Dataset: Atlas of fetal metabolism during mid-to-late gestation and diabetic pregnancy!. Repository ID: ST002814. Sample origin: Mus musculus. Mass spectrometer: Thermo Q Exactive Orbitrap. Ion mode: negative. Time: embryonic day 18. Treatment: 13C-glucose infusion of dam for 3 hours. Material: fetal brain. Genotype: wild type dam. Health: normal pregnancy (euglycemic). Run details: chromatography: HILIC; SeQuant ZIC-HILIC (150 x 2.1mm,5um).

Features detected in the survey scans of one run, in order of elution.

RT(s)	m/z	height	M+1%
1395	184.942	1.8e4	-
1395	118.007	1.6e4	-
1395	175.023	1.5e4	-
1395	184.977	1.5e4	-
1399	182.937	1.1e5	-
1399	306.074	1.9e4	-
1402	182.973	4.2e4	-
1402	182.895	3.9e4	-
1402	224.928	1.5e4	-
1402	185.026	1.4e4	-
1402	184.892	1.2e4	-
1406	182.929	3.8e4	-
1406	94.969	2.0e4	-
1406	126.903	1.1e4	-
1409	337.896	1.3e4	-
1409	185.055	1.1e4	-
1413	184.985	3.9e4	-
1413	335.899	1.4e4	-
1413	133.012	1.1e4	-
1417	396.023	4.7e4	-
1417	139.005	4.1e4	-
1417	167.051	2.0e4	-
1420	182.986	9.9e4	-
1420	184.932	3.8e4	-
1420	186.931	2.7e4	-
1420	116.932	2.1e4	-
1424	182.935	1.2e5	-
1424	184.936	6.3e4	-
1424	336.896	5.2e4	-
1424	166.029	2.1e4	-
1427	139.936	4.8e4	-
1427	440.869	1.6e4	-
1427	374.041	1.5e4	-
1427	136.940	1.1e4	-
1431	398.018	2.1e4	-
1431	109.940	1.9e4	-
1435	183.029	3.8e4	-
1435	166.077	1.7e4	-
1435	185.026	1.3e4	-
1435	145.060	1.1e4	-
1435	211.143	1.1e4	-
1438	182.897	5.5e4	-
1438	169.085	1.6e4	-
1438	184.892	1.5e4	-
1442	184.950	3.4e4	-
1442	200.910	1.6e4	-
1442	278.926	1.0e4	-
1445	141.936	1.4e4	-
1445	183.001	1.2e4	-
1445	148.059	1.1e4	-
1449	259.919	1.9e4	-
1452	324.907	1.1e4	-
1456	380.903	2.7e4	-
1460	182.954	1.1e5	-
1460	302.926	2.5e4	-
1460	184.947	1.4e4	-
1460	241.142	1.0e4	-
1463	379.906	1.6e4	-
1463	301.929	1.2e4	-
1467	402.884	1.0e4	-
1470	184.950	3.4e4	-
1470	241.963	1.7e4	-
1470	200.949	1.1e4	-
1474	109.002	1.1e4	-
1474	248.971	1.1e4	-
1481	260.916	1.5e4	-
1481	436.035	1.0e4	-
1485	94.969	1.5e4	-
1489	139.005	3.6e4	-
1495	182.986	1.1e5	-
1495	184.931	4.2e4	-
1495	94.991	3.7e4	-
1495	184.983	2.4e4	-
1495	167.052	2.3e4	-
1495	94.968	1.6e4	-
1499	182.954	1.1e5	-
1499	182.929	4.9e4	-
1499	184.950	3.7e4	-
1499	242.959	2.7e4	-
1499	166.038	1.0e4	-
1503	169.085	1.7e4	-
1506	300.908	1.1e4	-
1510	182.944	4.1e4	-
1514	109.039	3.0e4	-
1514	163.060	2.6e4	-
1514	198.075	1.1e4	-
1517	183.028	5.6e4	-
1517	184.925	1.2e4	-
1521	185.026	1.9e4	-
1524	182.994	3.7e4	-
1524	94.991	3.5e4	-
1524	248.580	1.4e4	-
1528	182.937	8.8e4	-
1528	185.055	1.0e4	-
1535	182.898	1.8e4	-
1542	166.074	2.3e4	-
1549	182.995	3.7e4	-
1549	167.052	2.3e4	-
1549	165.996	1.0e4	-
1552	141.017	1.1e4	-
1556	182.954	1.0e5	-
1556	184.966	8.0e4	-
1556	182.978	5.3e4	-
1556	79.955	2.8e4	-
1556	184.976	1.6e4	-
1559	166.037	1.4e4	-
1559	94.969	1.2e4	-
1563	182.942	3.3e4	-
1566	182.897	6.6e4	-
1566	183.029	5.2e4	-
1566	184.891	1.9e4	-
1573	182.954	1.1e5	-
1573	94.991	2.5e4	-
1573	167.051	2.2e4	-
1577	166.031	2.0e4	-
1584	182.995	3.3e4	-
1584	184.893	1.0e4	-
1587	182.935	1.5e5	-
1587	184.931	4.8e4	-
1587	166.028	2.8e4	-
1587	167.051	1.8e4	-
1594	166.064	2.2e4	-
1598	182.989	1.3e5	-
1605	182.929	5.1e4	-
1605	184.988	3.6e4	-
1605	184.971	1.2e4	-
1612	184.933	4.5e4	-
1612	182.979	4.0e4	-
1612	184.984	2.0e4	-
1615	182.936	1.4e5	-
1618	166.064	2.2e4	-
1622	166.075	2.8e4	-
1622	167.051	2.1e4	-
1625	182.944	4.8e4	-
1632	166.064	1.8e4	-
1632	184.891	1.7e4	-
1632	165.995	1.1e4	-
1639	182.934	1.3e5	-
1639	182.987	1.2e5	-
1639	184.930	4.1e4	-
1639	183.030	3.7e4	-
1639	184.994	1.1e4	-
1646	182.991	1.1e5	-
